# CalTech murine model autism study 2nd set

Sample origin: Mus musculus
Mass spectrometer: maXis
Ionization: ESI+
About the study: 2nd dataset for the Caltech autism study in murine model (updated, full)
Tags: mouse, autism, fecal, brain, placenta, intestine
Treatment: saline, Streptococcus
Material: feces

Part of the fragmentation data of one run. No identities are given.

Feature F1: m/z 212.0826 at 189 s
95.9271 125, 116.0689 100, 121.0217 93, 124.0788 140, 133.0211 100, 133.0629 87, 138.0975 131, 144.1252 100, 147.1099 140, 162.0103 128, 165.1002 128, 165.1487 112, 168.0508 87, 171.0526 100, 173.1636 115, 174.0745 87, 179.0104 103, 182.0772 128, 183.0883 90, 191.0690 87, 192.9635 131, 193.0525 212, 193.1176 146, 195.1213 93, 201.0961 240, 202.0568 629, 204.8390 106, 212.0826 1000

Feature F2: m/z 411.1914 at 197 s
117.0350 65, 122.0635 75, 133.0981 62, 145.0265 486, 146.0265 59, 146.0586 59, 147.0460 412, 148.0467 57, 177.0543 1000, 178.0592 86, 180.2156 77, 183.1128 54, 213.1279 57, 235.1426 231, 236.1401 75, 250.1186 54, 261.1191 99, 265.1500 342, 269.1270 63, 286.1700 57, 291.1281 65, 293.1031 59, 350.1284 61, 393.1887 69, 393.2779 67, 396.2907 70, 409.2228 276, 411.1972 778

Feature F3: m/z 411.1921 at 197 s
79.0664 72, 81.0684 83, 97.9097 81, 121.1035 85, 145.0299 304, 147.0427 641, 148.0483 117, 149.0562 85, 177.0543 1000, 178.0552 122, 184.1127 106, 185.1053 90, 193.0139 90, 234.1467 125, 235.1425 304, 248.1288 83, 265.1537 376, 266.1095 90, 284.1427 85, 329.1896 76, 367.2308 78, 373.2417 99, 391.2398 90, 395.0973 76, 396.2418 95, 409.2238 226, 409.2630 154, 411.1938 694

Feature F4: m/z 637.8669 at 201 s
86.0978 135, 129.1038 135, 136.0765 247, 171.1460 111, 175.1175 188, 178.0946 122, 185.1653 122, 199.1809 443, 227.1719 587, 243.1280 122, 245.1412 111, 255.0609 138, 267.1047 111, 285.1613 109, 326.2312 144, 367.1766 148, 487.7055 127, 557.3940 262, 560.3835 111, 587.4024 122, 629.2950 111, 634.3239 190, 634.3713 118, 635.2557 183, 636.1371 122, 636.2296 122, 636.2966 170, 637.8763 1000

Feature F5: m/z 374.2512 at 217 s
85.0303 56, 105.0794 43, 109.1003 48, 120.0844 54, 121.1028 45, 135.1145 67, 150.0786 41, 151.1103 51, 167.1410 60, 175.1100 40, 187.1459 58, 195.1259 42, 207.0845 44, 223.7516 38, 231.1596 100, 269.1697 119, 297.1735 55, 324.2570 44, 328.2304 46, 331.1662 51, 339.2604 48, 340.2349 41, 341.2775 72, 356.1368 44, 359.1866 65, 359.2735 39, 372.2829 104, 374.2530 1000

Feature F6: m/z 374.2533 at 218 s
85.0278 52, 93.0697 51, 98.1054 35, 107.0498 62, 133.0984 29, 146.0571 32, 147.0690 31, 161.0920 44, 167.1400 70, 201.1612 28, 213.0536 33, 213.1599 53, 231.1613 69, 232.1008 30, 256.1890 43, 275.1318 28, 280.1730 31, 313.1241 47, 315.1889 69, 323.2594 28, 337.2412 31, 339.2294 36, 340.2343 44, 353.2018 31, 365.6785 36, 372.2176 53, 372.2642 39, 374.2530 1000

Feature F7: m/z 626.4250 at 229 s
86.0958 423, 120.0759 392, 147.0419 369, 167.0699 815, 177.0554 385, 190.0775 354, 215.1397 593, 216.1357 477, 301.1448 438, 314.1512 423, 329.0598 477, 354.1727 415, 377.7614 338, 414.2719 454, 428.2556 408, 443.3666 400, 461.3725 431, 526.3981 423, 534.2036 354, 544.4133 938, 545.4140 815, 607.3170 354, 608.4176 569, 623.0286 1000, 623.2915 546, 624.2656 454, 624.3105 554, 624.3839 600

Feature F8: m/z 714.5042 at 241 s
120.0813 19, 137.0594 22, 151.0766 26, 157.0712 14, 164.0776 13, 166.0859 17, 179.0733 18, 233.0891 13, 236.1281 358, 237.1282 92, 307.2009 23, 324.2302 20, 351.0796 14, 355.1132 14, 355.2669 15, 448.3428 19, 462.3569 25, 678.4737 15, 679.4846 28, 696.4899 48, 697.4908 30, 705.2942 14, 711.3997 18, 711.4591 21, 712.2613 14, 712.3856 16, 712.4940 35, 714.5071 1000

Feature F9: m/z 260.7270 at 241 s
81.0705 122, 83.0844 93, 106.0929 103, 109.0838 83, 112.0747 196, 126.0885 93, 135.1154 181, 137.0585 110, 147.1110 100, 149.1309 205, 160.1344 98, 161.1337 198, 175.1502 105, 179.1053 73, 186.1528 86, 199.1428 86, 200.1677 86, 201.8703 78, 211.1536 71, 220.0585 81, 225.1234 81, 229.1409 83, 234.2011 159, 236.1991 90, 237.1576 81, 242.1960 76, 243.2176 1000, 248.0928 76

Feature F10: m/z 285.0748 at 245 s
88.0429 25, 125.0626 26, 131.0900 28, 140.1062 28, 144.1000 38, 152.0106 107, 165.0732 29, 170.0499 28, 183.0810 43, 196.0781 28, 205.0767 26, 211.0775 26, 213.0512 32, 214.0570 33, 229.0843 114, 230.0884 26, 238.0981 39, 242.0546 57, 251.1287 34, 252.1666 41, 253.0514 39, 256.1349 50, 266.1228 26, 270.0507 36, 271.0481 33, 283.1311 42, 283.2321 26, 285.0742 1000

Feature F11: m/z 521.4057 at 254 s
131.1172 38, 134.0461 29, 147.1181 41, 157.1020 36, 159.1169 36, 177.0524 33, 185.1270 33, 187.1469 33, 213.1627 45, 227.1806 28, 319.2473 25, 394.3058 28, 408.3235 33, 412.3168 51, 413.3236 26, 430.3307 75, 448.3432 41, 449.3488 26, 450.3421 34, 465.2847 44, 485.3287 25, 501.4010 54, 503.3463 41, 503.3890 51, 504.3929 29, 519.2816 34, 519.4152 809, 521.4041 1000

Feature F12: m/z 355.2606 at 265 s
107.0842 37, 119.0870 53, 121.1055 47, 127.0723 39, 131.0852 67, 135.1162 74, 137.1253 30, 145.1033 67, 147.1179 53, 149.1312 42, 151.1118 34, 155.1393 30, 157.1011 45, 161.1277 51, 164.1169 44, 199.1477 38, 211.1409 34, 213.1748 71, 221.1605 30, 225.1604 32, 227.1854 46, 247.1640 40, 259.1750 30, 287.2045 35, 319.2152 34, 336.2166 33, 353.2497 53, 355.2596 1000

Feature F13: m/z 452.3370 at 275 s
116.0692 167, 144.1036 260, 147.1148 240, 149.1307 152, 183.1158 159, 187.1483 164, 197.1315 184, 199.1461 179, 205.1566 154, 213.1611 257, 215.1789 181, 227.1770 191, 255.1725 189, 337.2499 346, 398.3021 1000, 399.3052 228, 416.3135 544, 417.3277 238, 423.2642 748, 423.7661 184, 424.2695 162, 432.2851 167, 432.3469 679, 433.3421 365, 434.3291 446, 449.3698 471, 450.3733 461, 452.3322 686

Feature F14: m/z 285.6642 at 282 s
128.0653 79, 133.0620 87, 143.0548 98, 143.0859 83, 166.0810 85, 172.0805 114, 174.0933 114, 196.1107 149, 197.0996 129, 206.1122 214, 207.2621 92, 209.1184 102, 215.1208 358, 218.1216 131, 224.1245 1000, 226.1210 140, 233.1275 974, 241.1307 85, 242.1394 458, 245.1424 127, 251.1389 358, 253.0848 131, 260.1445 945, 262.1444 118, 271.1242 83, 272.1571 578, 274.1562 356, 283.1636 562

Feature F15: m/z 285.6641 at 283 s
133.0991 114, 160.1143 108, 178.0961 164, 191.1054 116, 194.1030 103, 200.0974 95, 205.1058 98, 206.1125 193, 215.1212 434, 218.1240 138, 224.1225 735, 225.1267 138, 233.1320 1000, 242.1343 474, 245.1388 95, 251.1220 119, 254.1473 188, 257.1481 95, 260.1484 537, 261.0313 114, 261.0887 106, 268.1463 98, 272.1538 357, 273.1585 103, 274.1165 175, 274.1567 976, 275.1575 111, 283.1584 352

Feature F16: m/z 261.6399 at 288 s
85.0707 40, 117.0643 27, 162.0763 41, 166.0853 27, 168.0912 27, 169.0887 33, 173.0884 47, 182.0935 30, 191.1028 51, 201.0992 38, 213.0930 28, 214.1111 128, 214.8403 33, 215.1047 34, 221.1067 39, 222.0975 70, 223.0656 28, 223.1149 409, 231.1052 42, 232.0924 32, 232.1220 513, 241.0517 37, 241.0969 35, 241.1274 1000, 241.2971 29, 242.1303 30, 248.7210 31, 250.1324 621

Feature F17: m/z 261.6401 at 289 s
136.0483 56, 145.0983 53, 148.1217 56, 155.0626 65, 155.0862 60, 162.0779 74, 167.0673 55, 181.0574 56, 189.1663 55, 192.0895 62, 196.0892 58, 205.2388 49, 207.0526 49, 209.0738 51, 209.1213 62, 214.1128 106, 223.1170 487, 229.1584 49, 232.1214 1000, 235.0909 58, 241.1267 889, 241.7310 58, 242.1259 63, 249.1691 49, 250.0951 99, 250.1323 746, 259.1387 104, 260.1237 58

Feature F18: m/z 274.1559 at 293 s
95.0851 261, 113.9617 241, 135.1145 267, 154.9917 251, 161.1571 164, 169.0733 200, 175.0894 179, 176.7970 195, 177.0288 164, 191.0838 195, 205.1014 179, 206.1150 169, 215.1185 692, 217.0712 195, 223.0974 251, 224.1225 1000, 233.0973 185, 233.1320 328, 245.1271 210, 251.1276 200, 255.2051 169, 259.1651 569, 260.1364 210, 263.0622 261, 263.1393 241, 270.7403 164, 271.1549 164, 272.1546 733

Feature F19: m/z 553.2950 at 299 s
85.0288 69, 131.0864 88, 137.0605 66, 159.1171 96, 173.1310 82, 174.0619 52, 177.0547 51, 201.0656 52, 241.1926 52, 266.0715 53, 274.1100 78, 331.1919 53, 333.2542 60, 337.2406 61, 338.2559 63, 435.3342 82, 455.3174 69, 455.3552 60, 520.3080 78, 523.2683 52, 527.2421 68, 529.2664 61, 536.3138 57, 538.3287 108, 550.3792 132, 551.3247 151, 551.3688 76, 553.2939 1000

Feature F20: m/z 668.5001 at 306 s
121.0653 19, 159.0803 22, 175.1457 26, 177.0527 31, 201.1664 20, 206.1171 232, 207.1301 21, 220.1351 24, 353.2386 18, 373.2721 42, 374.2744 29, 387.2348 18, 407.2794 31, 417.8351 40, 428.3237 18, 432.3516 69, 440.2029 18, 444.8475 43, 445.8587 18, 453.2314 23, 482.7994 19, 647.3441 21, 650.4856 135, 651.4881 57, 666.3346 28, 666.3863 24, 666.4858 64, 668.5006 1000

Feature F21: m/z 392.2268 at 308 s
113.0581 1000, 114.0626 102, 126.0216 49, 129.0604 50, 149.1344 81, 159.1149 57, 163.0773 47, 164.1447 59, 166.0894 44, 171.1223 50, 173.1308 65, 203.1794 44, 224.1587 49, 269.0901 43, 327.7344 58, 337.2506 65, 355.2606 162, 356.2633 49, 357.1259 58, 372.2675 84, 373.2649 155, 373.3029 109, 374.2755 94, 375.2054 55, 375.2728 52, 390.2162 47, 390.2737 155, 392.2285 429

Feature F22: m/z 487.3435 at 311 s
81.0692 148, 119.0853 155, 135.1172 215, 145.0987 237, 157.1002 164, 173.1330 241, 175.1479 370, 177.1268 157, 187.1502 228, 189.1637 168, 191.1809 197, 207.1709 226, 217.1572 241, 423.3188 226, 425.3071 268, 441.3309 214, 443.3129 206, 451.3246 245, 453.3330 204, 457.3821 150, 469.3269 345, 471.2950 170, 471.3462 277, 484.3380 199, 485.2134 170, 485.2444 151, 485.3177 321, 487.3368 1000

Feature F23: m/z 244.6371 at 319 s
81.0688 73, 93.0717 41, 129.0645 45, 142.0423 39, 148.1173 49, 171.0525 39, 177.0394 62, 183.0889 49, 185.1337 53, 190.0914 53, 190.1410 49, 192.0889 72, 196.0949 78, 197.1107 100, 200.1073 40, 203.0108 41, 205.0895 78, 206.1095 71, 215.0805 41, 215.1184 177, 217.1219 57, 219.1113 46, 221.0848 45, 224.1248 529, 233.1289 615, 241.0886 40, 241.2004 46, 242.1353 1000

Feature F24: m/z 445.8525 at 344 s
85.0270 124, 145.1026 46, 159.1149 88, 175.1494 64, 203.1818 48, 213.1644 59, 253.1924 48, 355.7833 70, 394.3111 87, 395.3137 47, 409.8330 528, 410.3370 449, 410.8312 97, 411.3394 65, 416.2355 47, 418.8364 542, 419.3376 326, 419.8379 104, 425.3503 78, 427.8418 409, 428.3442 304, 428.8452 71, 429.3054 48, 436.8437 50, 437.8556 52, 443.2869 91, 443.3553 1000, 444.3069 101

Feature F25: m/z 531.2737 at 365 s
91.0536 20, 111.0432 23, 117.0693 12, 118.0859 48, 119.0850 1000, 120.0880 82, 133.0637 109, 134.0687 22, 135.0799 44, 157.0984 11, 235.1493 11, 263.1259 136, 264.1327 19, 307.1150 16, 397.1986 85, 398.2026 15, 411.1805 30, 531.2750 248

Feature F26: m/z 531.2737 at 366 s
81.0327 13, 111.0441 27, 115.0529 12, 118.0852 34, 119.0847 1000, 120.0879 99, 129.0531 16, 133.0646 129, 135.0789 51, 235.1462 11, 243.0969 11, 263.1259 129, 264.1305 14, 307.1169 18, 397.1997 57, 398.2105 11, 411.1781 27, 531.2731 214

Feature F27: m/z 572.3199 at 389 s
98.9836 38, 122.0601 111, 140.0696 82, 158.0797 372, 176.0911 244, 220.0371 147, 294.0724 41, 295.0791 40, 299.2569 870, 300.2602 206, 301.2574 42, 421.2006 69, 423.3748 48, 440.2735 48, 467.2448 40, 481.2512 67, 500.2796 70, 509.2518 66, 518.2898 403, 519.2886 121, 536.3034 94, 541.2828 44, 554.3029 84, 556.3213 43, 569.2764 763, 570.2792 413, 570.4352 39, 572.3196 1000

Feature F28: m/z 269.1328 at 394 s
81.0704 307, 85.1022 347, 96.0996 427, 123.1115 293, 136.9283 347, 154.9422 613, 155.0086 467, 155.1431 280, 163.1472 373, 164.1104 307, 169.0521 373, 170.9142 600, 173.1335 320, 178.0563 493, 180.9446 427, 188.9223 974, 195.9510 654, 207.2066 360, 208.1172 427, 212.9557 387, 213.9515 600, 226.9453 1000, 227.1408 347, 231.9645 533, 234.9411 387, 243.9371 293, 245.9646 413, 255.1286 400

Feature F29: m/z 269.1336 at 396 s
81.0695 507, 123.1005 452, 123.1176 685, 135.0852 397, 136.9281 548, 154.9386 534, 156.0155 521, 169.9205 576, 170.9116 1000, 180.9076 616, 184.1693 479, 188.9239 904, 189.1613 329, 199.0667 329, 208.9260 973, 212.9502 726, 213.9533 753, 224.1224 329, 226.9409 630, 228.9465 425, 239.9585 397, 244.9542 521, 245.9400 342, 246.9473 342, 247.1489 397, 248.9836 329, 256.9851 438, 267.2859 438

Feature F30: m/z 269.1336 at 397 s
81.0664 408, 95.0829 718, 114.0970 380, 125.1317 521, 127.0035 408, 135.0787 324, 151.1120 366, 153.1656 493, 166.0581 352, 167.1019 394, 169.0507 451, 174.0050 338, 190.9579 634, 195.9502 521, 203.0190 366, 210.2226 366, 213.9561 1000, 222.1613 352, 225.1638 310, 226.9423 394, 231.1304 310, 236.0939 465, 244.9474 606, 246.9517 324, 246.9955 479, 251.9680 324, 257.9766 422, 258.1311 493

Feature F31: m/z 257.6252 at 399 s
84.0823 241, 93.0688 199, 109.0973 135, 118.9238 199, 123.1198 234, 131.0033 177, 134.0740 149, 136.9282 184, 154.9406 958, 157.0200 184, 172.9517 1000, 190.9634 610, 203.1821 220, 210.9666 411, 228.9805 404, 241.1945 149, 246.9819 312, 247.1562 220, 247.2118 298, 249.0615 262, 255.1624 284

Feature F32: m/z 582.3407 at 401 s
123.0463 26, 128.0482 49, 135.1175 31, 146.0586 467, 147.1212 35, 174.0549 247, 183.1159 24, 188.0907 26, 192.0651 1000, 193.0710 99, 199.1439 25, 245.1526 28, 255.2109 33, 299.2645 26, 337.2588 25, 355.2265 25, 355.2607 387, 356.2609 92, 373.2668 32, 515.3014 33, 532.3090 28, 533.3156 40, 546.3118 44, 561.3199 56, 564.3203 25, 565.3484 27, 579.3383 25, 582.3395 26

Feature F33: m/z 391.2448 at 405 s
121.0997 18, 133.0613 22, 134.0259 18, 156.0742 37, 161.0621 17, 177.1637 20, 187.1420 24, 190.1011 21, 191.0652 17, 195.9403 17, 230.9624 18, 245.0401 31, 251.1385 19, 263.2374 18, 264.1341 20, 286.0625 20, 324.3046 20, 325.2066 19, 345.2783 17, 371.2263 36, 371.2607 18, 372.1712 18, 377.3744 19, 389.1866 24, 389.2539 83, 389.3032 18, 389.3514 28, 391.2422 1000

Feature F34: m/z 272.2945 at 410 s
99.1146 33, 109.0942 32, 121.0992 37, 122.1039 34, 131.0850 43, 139.0293 39, 145.0638 31, 148.9869 29, 150.0987 42, 169.1119 47, 177.0578 25, 197.1314 25, 211.1442 32, 212.0588 25, 218.1992 37, 219.9449 36, 228.0723 38, 240.0949 43, 245.0152 34, 245.0523 111, 246.0585 107, 253.1757 25, 254.2864 73, 255.2166 28, 255.2836 78, 256.2310 45, 263.2036 28, 272.2937 1000

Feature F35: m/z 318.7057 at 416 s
95.0835 53, 97.9909 63, 109.1029 54, 149.1318 47, 161.1318 56, 163.1475 44, 185.1105 63, 227.1842 53, 239.1549 83, 244.1968 40, 248.1624 298, 257.1667 130, 262.2144 45, 266.1705 106, 271.1268 45, 275.1734 58, 295.1649 52, 295.6880 110, 296.2008 50, 298.1981 50, 304.6976 105, 305.2257 43, 307.1979 1000, 307.6993 404, 308.2047 102, 309.1945 86, 316.2027 219, 316.7026 46

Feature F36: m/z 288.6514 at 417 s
81.0701 355, 86.0993 500, 104.1086 362, 124.9983 341, 127.0827 210, 135.1183 326, 146.0127 210, 161.9684 254, 179.9688 225, 184.0742 1000, 196.9289 290, 214.9430 312, 218.0931 217, 233.0805 645, 240.0719 319, 240.0990 558, 241.1003 297, 241.1504 210, 251.1129 217, 252.9576 232, 255.9986 486, 258.0151 254, 260.0912 254, 270.1544 261, 270.9630 391, 274.0071 246, 279.1315 232, 280.1741 239

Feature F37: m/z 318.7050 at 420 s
97.9909 56, 107.0852 41, 109.1048 46, 115.9995 47, 148.1184 38, 159.1147 96, 185.0489 41, 199.1465 39, 200.1318 36, 201.1683 54, 203.1737 35, 227.0930 34, 239.1554 123, 248.1671 93, 257.1649 136, 266.1728 91, 277.1182 35, 286.6853 51, 295.6910 143, 296.1934 83, 298.1937 34, 304.6927 58, 307.1981 1000, 307.6995 415, 307.7905 34, 308.2007 97, 316.2033 200, 316.7040 105

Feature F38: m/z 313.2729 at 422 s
81.0710 127, 83.0855 103, 85.0996 114, 86.1045 83, 89.0551 62, 95.0844 91, 97.0301 58, 109.0994 103, 125.1297 67, 131.0849 58, 136.0749 80, 138.1381 67, 155.1148 71, 157.9626 76, 173.1274 69, 187.1027 69, 201.1622 58, 242.1673 94, 266.2892 98, 267.1553 71, 270.3286 62, 279.1305 58, 293.2025 118, 296.1548 74, 296.3013 83, 300.1919 71, 311.2180 158, 313.2747 1000

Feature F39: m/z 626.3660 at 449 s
98.9848 21, 109.0280 34, 142.0237 25, 152.0767 35, 171.0030 29, 188.0873 19, 207.0053 52, 225.0139 51, 243.0276 46, 248.1518 22, 268.0570 75, 286.0684 665, 287.0701 57, 292.3000 280, 293.3028 117, 299.2580 46, 310.3119 57, 311.3153 24, 390.2783 82, 516.3142 41, 534.3210 193, 535.3177 45, 542.3079 24, 608.3458 39, 608.3638 37, 623.3715 31, 624.3790 40, 626.3647 1000

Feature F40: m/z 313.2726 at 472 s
83.0832 146, 91.0378 61, 97.0980 68, 117.0913 73, 118.9220 61, 121.1046 82, 123.0774 64, 136.1186 68, 149.0631 77, 152.0125 64, 154.9406 93, 161.0150 82, 164.9803 68, 172.9508 77, 244.0862 66, 244.1122 59, 249.2019 64, 253.7155 84, 263.1268 132, 270.2429 87, 275.1591 64, 281.0965 66, 284.1596 64, 289.0049 61, 304.1551 71, 311.2258 114, 311.2615 75, 313.2715 1000

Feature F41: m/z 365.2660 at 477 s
79.0575 25, 83.0840 35, 95.0851 23, 98.9791 27, 108.0426 22, 111.1124 22, 123.0429 192, 149.0595 137, 149.1048 35, 157.1041 25, 163.0774 127, 164.0769 39, 203.9696 27, 228.1844 31, 233.0722 27, 285.1635 25, 299.1627 30, 314.1474 25, 345.2797 96, 345.3313 25, 346.2830 61, 346.3148 27, 347.2809 34, 363.1336 25, 363.2485 251, 363.2874 163, 363.3372 120, 365.2643 1000

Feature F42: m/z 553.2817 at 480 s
126.0222 14, 142.0259 34, 184.0761 13, 379.1885 14, 393.2080 14, 395.3659 15, 407.1820 23, 407.2242 30, 409.2322 37, 421.2003 39, 422.1986 21, 423.2211 17, 435.2221 30, 451.2076 22, 453.2613 27, 465.2329 39, 466.2335 41, 481.2593 30, 507.2388 15, 508.2153 13, 509.2560 61, 510.2632 23, 525.3063 19, 526.2916 22, 536.2733 18, 551.2606 27, 551.3535 208, 553.2805 1000

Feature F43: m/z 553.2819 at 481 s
379.1984 30, 391.1819 17, 407.1905 35, 408.2292 35, 409.2421 26, 421.2030 49, 423.2119 28, 435.2161 31, 447.2266 16, 451.2421 15, 452.2601 28, 453.2646 47, 465.2284 65, 466.2304 25, 480.2090 17, 481.2745 19, 493.2369 15, 495.3450 16, 509.2180 17, 509.2573 47, 510.2609 18, 524.2442 23, 525.2893 61, 526.2903 20, 535.2707 23, 551.2697 29, 551.3530 315, 553.2807 1000

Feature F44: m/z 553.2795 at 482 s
137.0576 33, 142.0212 38, 287.1385 24, 316.1590 21, 341.1964 25, 393.2092 31, 393.2990 21, 408.2277 22, 409.2417 49, 421.1989 63, 451.2123 28, 452.2537 33, 463.2342 25, 465.2250 64, 466.2317 28, 477.2229 24, 481.2610 27, 507.2390 32, 508.2467 23, 509.2516 53, 510.2649 31, 517.8539 26, 525.2877 38, 530.3270 24, 550.3961 25, 551.2704 77, 551.3544 755, 553.2811 1000

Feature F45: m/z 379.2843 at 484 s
83.0505 29, 94.0742 35, 97.0630 20, 105.0447 20, 109.0994 42, 111.0461 22, 112.0523 25, 123.0432 1000, 124.0469 57, 134.0960 21, 137.0594 80, 149.0581 33, 163.0711 28, 165.0888 20, 332.8259 25, 333.2825 76, 333.7435 27, 334.2842 27, 343.2517 27, 349.2450 31, 358.2511 23, 361.2744 686, 362.2803 91, 363.2779 36, 376.3170 21, 377.2572 70, 377.2967 21, 379.2855 527

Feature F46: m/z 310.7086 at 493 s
95.0840 40, 97.9904 147, 105.0620 34, 107.0847 41, 110.0599 33, 135.1150 59, 159.1111 35, 161.1366 59, 195.1175 33, 231.1576 230, 232.1578 34, 240.1620 443, 249.1667 176, 258.1756 73, 264.2639 73, 287.6979 112, 288.1866 54, 290.2033 43, 292.2630 787, 293.2659 128, 297.1996 44, 299.2018 1000, 299.7032 392, 300.2071 242, 300.7033 56, 308.2039 335, 308.7077 164, 309.1267 125

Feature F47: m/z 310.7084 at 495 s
81.0702 41, 95.0851 31, 97.9918 64, 107.0868 33, 109.1027 37, 116.0013 32, 121.1010 29, 135.1156 50, 139.0146 36, 164.1136 33, 201.1631 31, 203.1746 42, 231.1587 164, 240.1619 479, 243.2179 29, 249.1712 186, 287.6918 84, 288.1848 32, 292.2623 350, 293.2679 62, 296.6953 88, 299.2005 1000, 299.7028 315, 300.2017 148, 308.2035 302, 308.7074 112, 309.1374 111, 310.7105 55

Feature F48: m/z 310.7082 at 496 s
97.9896 95, 109.1016 35, 115.9984 33, 119.0847 36, 121.1006 43, 135.1140 32, 147.1157 42, 149.1307 42, 175.1444 32, 189.1626 31, 203.1796 54, 205.1405 31, 220.1482 39, 231.1570 93, 240.1643 301, 241.1628 32, 249.1671 221, 258.1751 61, 287.6954 61, 292.2651 89, 296.6973 94, 299.2003 1000, 299.7026 258, 300.2040 85, 301.2041 32, 308.2025 265, 308.7045 119, 309.1304 68

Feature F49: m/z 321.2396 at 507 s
81.0645 43, 86.0963 52, 89.0578 41, 95.0850 54, 131.0799 41, 140.8544 52, 149.1353 40, 152.0094 44, 153.0541 98, 157.0474 47, 190.1154 37, 192.8876 43, 240.1412 43, 250.1708 80, 255.0702 37, 259.1465 41, 269.1567 40, 270.1309 106, 275.1633 55, 276.1707 44, 282.1372 89, 293.1611 47, 301.2680 47, 311.1738 41, 312.1752 52, 314.1807 49, 315.7124 41, 321.2372 1000

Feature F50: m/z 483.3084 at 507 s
95.0859 44, 98.9837 133, 121.0989 44, 149.1309 48, 155.0096 1000, 157.0785 44, 173.0195 312, 175.0874 82, 175.1484 68, 177.1634 85, 199.1487 44, 219.1730 48, 229.0449 553, 245.1887 89, 311.2931 86, 321.2766 65, 409.2731 45, 410.2704 44, 439.3564 280, 440.3570 159, 441.3701 74, 445.3598 48, 480.2784 98, 481.2400 44, 481.2894 64, 481.3230 74, 481.3638 184, 483.3081 703

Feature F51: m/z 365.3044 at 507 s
88.1169 31, 99.1158 25, 123.0435 1000, 124.0475 95, 137.0565 43, 149.0962 37, 151.0701 37, 157.1038 25, 167.0341 32, 191.1174 25, 203.0673 32, 209.1376 29, 223.0945 35, 239.0926 41, 240.1713 27, 266.2066 35, 311.1013 30, 319.2227 75, 340.1462 25, 346.1426 25, 346.2775 28, 347.1692 26, 347.2930 552, 348.2903 65, 349.2912 34, 363.2592 63, 363.2976 89, 365.3062 604
